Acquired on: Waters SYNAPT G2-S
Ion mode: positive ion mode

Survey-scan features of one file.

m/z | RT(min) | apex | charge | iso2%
565.178 | 17.59 | 8.8e5 | 1 | 5
890.280 | 17.59 | 4.3e5 | 1 | -
869.232 | 17.59 | 4.0e5 | 1 | -
843.232 | 17.59 | 3.9e5 | 1 | 13
591.178 | 17.59 | 3.3e5 | 1 | -
885.198 | 17.59 | 3.2e5 | 1 | -
859.197 | 17.59 | 2.6e5 | 1 | 19
895.232 | 17.59 | 1.4e5 | 1 | -
911.197 | 17.59 | 1.3e5 | 1 | -
617.179 | 17.59 | 3.7e4 | 1 | -
358.152 | 17.59 | 8.3e3 | - | -
916.281 | 17.64 | 7.6e4 | 1 | -
563.201 | 17.64 | 6.4e4 | 1 | -
921.232 | 17.64 | 3.1e4 | - | -
937.197 | 17.64 | 3.0e4 | - | -
589.199 | 17.64 | 2.8e4 | - | -
537.202 | 17.64 | 2.0e4 | - | -
942.280 | 17.64 | 2.0e4 | - | -
411.148 | 17.64 | 1.5e4 | - | -
370.132 | 17.69 | 6.1e4 | - | -
523.192 | 17.69 | 1.1e4 | - | -
878.287 | 17.74 | 1.4e6 | 1 | -
579.185 | 17.74 | 1.2e6 | 1 | 5
852.286 | 17.74 | 9.9e5 | 1 | 12
904.287 | 17.74 | 7.1e5 | 1 | -
605.185 | 17.74 | 5.7e5 | 1 | -
883.239 | 17.74 | 5.1e5 | 1 | -
857.239 | 17.74 | 4.1e5 | 1 | 13
899.204 | 17.74 | 3.9e5 | 1 | -
873.204 | 17.74 | 3.2e5 | 1 | 17
909.240 | 17.74 | 2.3e5 | 1 | -
925.203 | 17.74 | 1.9e5 | 1 | -
930.286 | 17.74 | 1.4e5 | 1 | -
631.186 | 17.74 | 7.3e4 | 1 | -
935.238 | 17.74 | 4.6e4 | - | -
951.203 | 17.74 | 4.2e4 | - | -
681.190 | 17.74 | 2.3e4 | - | -
902.211 | 17.74 | 2.2e4 | - | -
551.207 | 17.74 | 2.1e4 | - | -
549.193 | 17.74 | 1.1e4 | - | -
467.128 | 17.74 | 1.1e4 | - | -
657.184 | 17.74 | 9.5e3 | - | -
956.287 | 17.79 | 3.0e4 | - | -
577.207 | 17.79 | 2.3e4 | 1 | -
493.127 | 17.79 | 2.0e4 | - | -
519.128 | 17.79 | 1.5e4 | - | -
607.025 | 17.79 | 1.0e4 | - | -
892.293 | 17.84 | 3.2e5 | 1 | -
866.295 | 17.84 | 2.7e5 | 1 | -
593.191 | 17.84 | 1.6e5 | 1 | -
897.246 | 17.84 | 1.4e5 | 1 | -
871.245 | 17.84 | 1.3e5 | 1 | -
913.211 | 17.84 | 1.2e5 | 1 | -
887.210 | 17.84 | 1.0e5 | 1 | -
619.193 | 17.84 | 6.2e4 | 1 | -
645.193 | 17.84 | 1.4e4 | - | -
769.082 | 17.84 | 8.7e3 | - | -
918.295 | 17.92 | 1.4e5 | 1 | -
591.214 | 17.92 | 6.6e4 | 1 | -
939.211 | 17.92 | 5.6e4 | - | -
923.246 | 17.92 | 5.6e4 | 1 | -
565.216 | 17.92 | 4.9e4 | 1 | -
944.294 | 17.92 | 3.6e4 | 1 | -
419.063 | 17.92 | 1.1e4 | - | -
901.219 | 17.97 | 1.4e5 | 1 | 23
633.199 | 17.97 | 1.3e5 | 1 | -
659.199 | 17.97 | 4.1e4 | 1 | -
906.301 | 18.02 | 5.9e5 | 1 | -
880.301 | 18.02 | 4.1e5 | 1 | -
932.302 | 18.02 | 2.9e5 | 1 | -
607.200 | 18.02 | 2.8e5 | 1 | 7
911.254 | 18.02 | 2.4e5 | 1 | -
927.219 | 18.02 | 1.9e5 | 1 | -
885.253 | 18.02 | 1.8e5 | 1 | 16
937.253 | 18.02 | 1.1e5 | 1 | -
953.219 | 18.02 | 1.0e5 | 1 | -
958.300 | 18.02 | 8.7e4 | 1 | -
963.254 | 18.02 | 3.4e4 | 1 | -
979.219 | 18.02 | 3.3e4 | 1 | -
579.221 | 18.02 | 2.4e4 | - | -
984.301 | 18.02 | 2.1e4 | - | -
605.221 | 18.02 | 1.4e4 | - | -
367.112 | 18.07 | 1.1e4 | - | -
920.310 | 18.12 | 4.6e5 | 1 | -
946.309 | 18.12 | 2.4e5 | 1 | -
894.310 | 18.12 | 2.1e5 | 1 | -
925.261 | 18.12 | 1.8e5 | 1 | -
941.225 | 18.12 | 1.7e5 | 1 | -
899.260 | 18.12 | 1.0e5 | - | -
621.206 | 18.12 | 9.1e4 | 1 | -
951.261 | 18.12 | 8.7e4 | 1 | -
915.225 | 18.12 | 8.1e4 | - | -
967.226 | 18.12 | 8.0e4 | 1 | -
647.207 | 18.12 | 5.9e4 | 1 | -
972.308 | 18.12 | 4.1e4 | 1 | -
673.206 | 18.12 | 1.2e4 | - | -
649.221 | 18.17 | 2.2e5 | 1 | 9
675.222 | 18.17 | 1.4e5 | 1 | -
593.229 | 18.17 | 4.1e4 | 1 | -
619.228 | 18.17 | 2.8e4 | - | -
908.315 | 18.22 | 4.8e5 | 1 | 15
635.214 | 18.22 | 2.4e5 | 1 | 8
913.269 | 18.22 | 1.9e5 | 1 | 17
929.232 | 18.22 | 1.6e5 | 1 | 23
687.214 | 18.22 | 3.8e4 | 1 | -
1012.316 | 18.22 | 1.8e4 | - | -
665.061 | 18.22 | 1.1e4 | - | -
934.316 | 18.27 | 8.8e5 | 1 | -
663.229 | 18.27 | 6.1e5 | 1 | 7
960.316 | 18.27 | 3.9e5 | 1 | -
939.268 | 18.27 | 3.2e5 | 1 | -
955.233 | 18.27 | 2.7e5 | 1 | -
661.214 | 18.27 | 2.3e5 | 1 | -
965.267 | 18.27 | 1.3e5 | 1 | -
981.233 | 18.27 | 1.3e5 | 1 | -
986.316 | 18.27 | 7.2e4 | 1 | -
425.143 | 18.27 | 2.7e4 | - | -
1007.232 | 18.27 | 2.6e4 | - | -
991.268 | 18.27 | 2.5e4 | - | -
948.323 | 18.33 | 5.2e5 | 1 | -
922.323 | 18.33 | 3.7e5 | 1 | 16
953.275 | 18.33 | 1.8e5 | 1 | -
969.239 | 18.33 | 1.7e5 | 1 | -
927.275 | 18.33 | 1.5e5 | 1 | -
943.240 | 18.33 | 1.3e5 | 1 | -
701.222 | 18.33 | 1.4e4 | - | -
974.322 | 18.40 | 2.1e5 | 1 | -
979.276 | 18.40 | 7.3e4 | 1 | -
995.240 | 18.40 | 6.6e4 | - | -
1000.323 | 18.40 | 3.1e4 | 1 | -
439.151 | 18.40 | 1.6e4 | - | -
936.330 | 18.45 | 4.5e5 | 1 | 16
689.229 | 18.45 | 2.3e5 | 1 | -
941.283 | 18.45 | 1.8e5 | 1 | 18
957.247 | 18.45 | 1.5e5 | 1 | 24
1014.330 | 18.45 | 5.5e4 | 1 | -
715.228 | 18.45 | 2.7e4 | 1 | -
962.329 | 18.50 | 6.4e5 | 1 | -
691.242 | 18.50 | 3.8e5 | - | -
988.331 | 18.50 | 2.4e5 | 1 | -
967.281 | 18.50 | 2.2e5 | 1 | -
983.247 | 18.50 | 2.0e5 | 1 | -
993.281 | 18.50 | 8.3e4 | 1 | -
1009.247 | 18.50 | 8.0e4 | 1 | -
453.156 | 18.50 | 1.8e4 | - | -
976.337 | 18.56 | 4.3e5 | 1 | -
950.337 | 18.56 | 4.0e5 | 1 | 18
677.235 | 18.56 | 3.9e5 | 1 | 9
955.289 | 18.56 | 1.5e5 | 1 | -
981.290 | 18.56 | 1.4e5 | 1 | -
971.254 | 18.56 | 1.3e5 | 1 | -
997.254 | 18.56 | 1.2e5 | 1 | -
1002.338 | 18.56 | 1.2e5 | 1 | -
703.235 | 18.56 | 1.2e5 | 1 | -
1007.290 | 18.56 | 4.6e4 | - | -
1023.256 | 18.56 | 4.4e4 | - | -
1028.336 | 18.56 | 3.0e4 | - | -
729.235 | 18.56 | 1.1e4 | - | -
653.177 | 18.56 | 1.0e4 | - | -
757.249 | 18.61 | 1.1e4 | - | -
964.345 | 18.66 | 2.6e5 | 1 | 18
1016.345 | 18.66 | 1.4e5 | 1 | -
717.242 | 18.66 | 1.2e5 | 1 | -
969.296 | 18.66 | 1.0e5 | 1 | -
985.261 | 18.66 | 9.4e4 | 1 | -
1042.344 | 18.66 | 5.8e4 | - | -
1021.296 | 18.66 | 4.7e4 | 1 | -
1037.260 | 18.66 | 4.6e4 | - | -
743.243 | 18.66 | 2.7e4 | - | -
798.260 | 18.66 | 1.1e4 | - | -
990.345 | 18.71 | 2.9e5 | 1 | -
692.245 | 18.71 | 1.5e5 | 1 | -
719.256 | 18.71 | 1.1e5 | - | -
1011.261 | 18.71 | 9.9e4 | 1 | -
995.295 | 18.71 | 9.8e4 | 1 | -
745.257 | 18.71 | 5.3e4 | 1 | -
771.257 | 18.71 | 3.0e4 | - | -
978.351 | 18.76 | 1.7e5 | 1 | -
1004.352 | 18.76 | 1.5e5 | 1 | -
705.248 | 18.76 | 1.4e5 | 1 | 11
1030.351 | 18.76 | 6.9e4 | 1 | -
983.304 | 18.76 | 6.5e4 | 1 | -
999.268 | 18.76 | 6.0e4 | 1 | -
1009.303 | 18.76 | 5.2e4 | - | -
1025.269 | 18.76 | 5.2e4 | - | -
731.250 | 18.76 | 4.5e4 | 1 | -
891.268 | 18.76 | 4.1e4 | - | -
733.263 | 18.81 | 3.8e4 | 1 | -
1070.358 | 18.81 | 3.5e4 | - | -
283.093 | 18.81 | 1.8e4 | - | -
370.831 | 18.81 | 1.7e4 | - | -
274.999 | 18.81 | 9.5e3 | - | -
1018.358 | 18.89 | 1.1e5 | 1 | -
992.355 | 18.89 | 1.1e5 | 1 | -
1044.358 | 18.89 | 7.3e4 | 1 | -
720.259 | 18.89 | 5.2e4 | - | -
1023.310 | 18.89 | 4.5e4 | 1 | -
997.310 | 18.89 | 4.3e4 | 1 | -
1013.271 | 18.89 | 4.3e4 | 1 | -
1039.275 | 18.89 | 4.3e4 | - | -
563.199 | 18.89 | 1.2e4 | - | -
309.092 | 18.89 | 1.1e4 | - | -
287.064 | 18.89 | 9.7e3 | - | -
601.077 | 18.89 | 9.6e3 | - | -
1032.365 | 18.94 | 6.2e4 | - | -
1006.362 | 18.94 | 4.5e4 | 1 | -
1058.365 | 18.94 | 4.4e4 | - | -
927.102 | 18.94 | 4.0e4 | 1 | -
282.109 | 18.94 | 3.9e4 | 1 | -
747.270 | 18.94 | 3.6e4 | - | -
919.280 | 18.94 | 3.5e4 | - | -
759.264 | 18.94 | 2.8e4 | 1 | -
1053.283 | 18.94 | 2.7e4 | - | -
1037.318 | 18.94 | 2.6e4 | - | -
310.124 | 18.94 | 2.6e4 | - | -
702.074 | 18.94 | 2.1e4 | - | -
328.124 | 18.94 | 1.7e4 | - | -
787.277 | 18.94 | 1.4e4 | - | -
488.064 | 18.94 | 1.3e4 | - | -
1011.315 | 18.99 | 2.6e4 | - | -
148.934 | 18.99 | 2.3e4 | - | -
310.977 | 18.99 | 2.3e4 | - | -
1027.279 | 18.99 | 2.0e4 | - | -
576.063 | 18.99 | 1.9e4 | 1 | -
761.277 | 18.99 | 1.8e4 | - | -
637.586 | 18.99 | 1.6e4 | - | -
311.107 | 18.99 | 1.3e4 | - | -
127.072 | 18.99 | 1.2e4 | - | -
682.086 | 18.99 | 8.6e3 | - | -
1046.373 | 19.04 | 6.0e4 | - | -
1072.373 | 19.04 | 5.1e4 | - | -
773.270 | 19.04 | 4.5e4 | 1 | -
679.102 | 19.04 | 2.9e4 | 1 | -
1051.326 | 19.04 | 2.7e4 | - | -
1067.289 | 19.04 | 2.7e4 | - | -
321.122 | 19.04 | 2.6e4 | - | -
134.898 | 19.04 | 2.3e4 | - | -
799.271 | 19.04 | 2.2e4 | 1 | -
1048.383 | 19.04 | 1.8e4 | - | -
801.284 | 19.04 | 1.7e4 | - | -
550.996 | 19.04 | 1.4e4 | - | -
312.138 | 19.04 | 1.1e4 | - | -
591.213 | 19.04 | 1.1e4 | - | -
660.087 | 19.04 | 9.7e3 | - | -
338.139 | 19.09 | 4.4e5 | 1 | -
194.919 | 19.09 | 2.9e5 | 1 | -
148.971 | 19.09 | 2.0e5 | 1 | -
162.977 | 19.09 | 9.7e4 | 1 | -
104.970 | 19.09 | 7.2e4 | - | -
116.898 | 19.09 | 4.3e4 | - | -
354.857 | 19.09 | 3.9e4 | 1 | -
1020.369 | 19.09 | 3.8e4 | 1 | -
1025.322 | 19.09 | 2.5e4 | - | -
428.831 | 19.09 | 2.3e4 | 1 | -
775.283 | 19.09 | 2.2e4 | 1 | -
371.004 | 19.09 | 2.1e4 | - | -
1041.287 | 19.09 | 1.8e4 | - | -
222.930 | 19.09 | 9.4e3 | - | -
502.805 | 19.09 | 9.4e3 | - | -
643.139 | 19.09 | 9.1e3 | - | -
236.940 | 19.14 | 6.4e4 | - | -
701.071 | 19.14 | 4.6e4 | - | -
1060.380 | 19.14 | 3.6e4 | - | -
1034.376 | 19.14 | 2.6e4 | - | -
230.110 | 19.14 | 2.3e4 | - | -
280.883 | 19.14 | 1.9e4 | - | -
476.020 | 19.14 | 1.9e4 | - | -
532.063 | 19.14 | 1.9e4 | - | -
432.019 | 19.14 | 1.8e4 | - | -
615.084 | 19.14 | 1.8e4 | 2 | -
620.062 | 19.14 | 1.6e4 | - | -
1039.329 | 19.14 | 1.5e4 | - | -
593.084 | 19.14 | 1.2e4 | 2 | -
227.064 | 19.14 | 1.2e4 | - | -
284.123 | 19.14 | 1.1e4 | - | -
298.168 | 19.14 | 9.3e3 | - | -
425.070 | 19.14 | 8.9e3 | - | -
427.047 | 19.14 | 8.8e3 | - | -
258.123 | 19.14 | 8.4e3 | - | -
550.297 | 19.19 | 2.7e5 | 1 | 7
659.084 | 19.19 | 2.8e4 | 2 | -
703.082 | 19.19 | 2.7e4 | 2 | -
681.084 | 19.19 | 2.5e4 | 2 | -
637.084 | 19.19 | 2.2e4 | - | -
415.005 | 19.19 | 1.5e4 | - | -
428.116 | 19.19 | 1.5e4 | - | -
689.076 | 19.19 | 1.5e4 | 2 | -
667.076 | 19.19 | 1.5e4 | 2 | -
608.021 | 19.19 | 1.4e4 | - | -
623.076 | 19.19 | 1.2e4 | 2 | -
240.088 | 19.19 | 1.1e4 | - | -
430.129 | 19.19 | 1.1e4 | - | -
571.083 | 19.19 | 8.7e3 | - | -
413.017 | 19.24 | 1.0e5 | 1 | -
332.131 | 19.24 | 9.4e4 | 1 | -
441.032 | 19.24 | 6.3e4 | 1 | -
360.145 | 19.24 | 4.6e4 | 1 | -
522.282 | 19.24 | 3.7e4 | 1 | -
1074.387 | 19.24 | 2.5e4 | - | -
725.083 | 19.24 | 2.1e4 | 2 | -
747.084 | 19.24 | 1.8e4 | 2 | -
1095.303 | 19.24 | 1.6e4 | - | -
216.887 | 19.24 | 1.6e4 | - | -
304.117 | 19.24 | 1.4e4 | - | -
312.174 | 19.24 | 1.4e4 | - | -
645.077 | 19.24 | 1.4e4 | 2 | -
711.076 | 19.24 | 1.2e4 | 2 | -
455.040 | 19.24 | 1.2e4 | - | -
402.115 | 19.24 | 1.2e4 | - | -
733.077 | 19.24 | 1.1e4 | - | -
652.017 | 19.24 | 1.1e4 | - | -
459.004 | 19.24 | 1.0e4 | - | -
696.018 | 19.24 | 1.0e4 | - | -
388.160 | 19.24 | 9.1e3 | - | -
868.163 | 19.24 | 8.7e3 | - | -
393.063 | 19.24 | 8.4e3 | - | -
741.014 | 19.24 | 8.4e3 | - | -
304.974 | 19.29 | 1.4e4 | - | -
1069.302 | 19.29 | 1.3e4 | - | -
769.082 | 19.29 | 1.2e4 | 2 | -
150.001 | 19.29 | 1.1e4 | - | -
348.973 | 19.29 | 1.1e4 | - | -
784.017 | 19.29 | 1.0e4 | - | -
740.017 | 19.29 | 9.9e3 | - | -
872.017 | 19.29 | 9.4e3 | - | -
916.016 | 19.29 | 9.1e3 | - | -
828.016 | 19.29 | 8.9e3 | - | -
960.016 | 19.29 | 8.7e3 | - | -
839.147 | 19.29 | 8.3e3 | - | -
428.981 | 19.37 | 4.4e4 | 1 | -
533.019 | 19.37 | 3.6e4 | 2 | -
511.019 | 19.37 | 2.9e4 | 2 | -
456.996 | 19.37 | 2.9e4 | 1 | -
226.814 | 19.37 | 2.1e4 | - | -
489.020 | 19.37 | 2.1e4 | 2 | -
158.869 | 19.37 | 1.5e4 | - | -
480.511 | 19.37 | 1.3e4 | 2 | -
467.020 | 19.37 | 1.2e4 | - | -
502.511 | 19.37 | 1.1e4 | 2 | -
458.511 | 19.37 | 1.0e4 | - | -
436.511 | 19.37 | 1.0e4 | - | -
524.511 | 19.37 | 1.0e4 | 2 | -
577.018 | 19.42 | 3.8e4 | 2 | -
555.019 | 19.42 | 3.7e4 | 2 | -
599.018 | 19.42 | 3.3e4 | 2 | -
621.018 | 19.42 | 2.8e4 | 2 | -
90.923 | 19.42 | 2.4e4 | - | -
643.017 | 19.42 | 2.2e4 | 2 | -
665.018 | 19.42 | 1.7e4 | 2 | -
464.055 | 19.42 | 1.4e4 | - | -
687.017 | 19.42 | 1.1e4 | 2 | -
408.936 | 19.42 | 8.9e3 | - | -
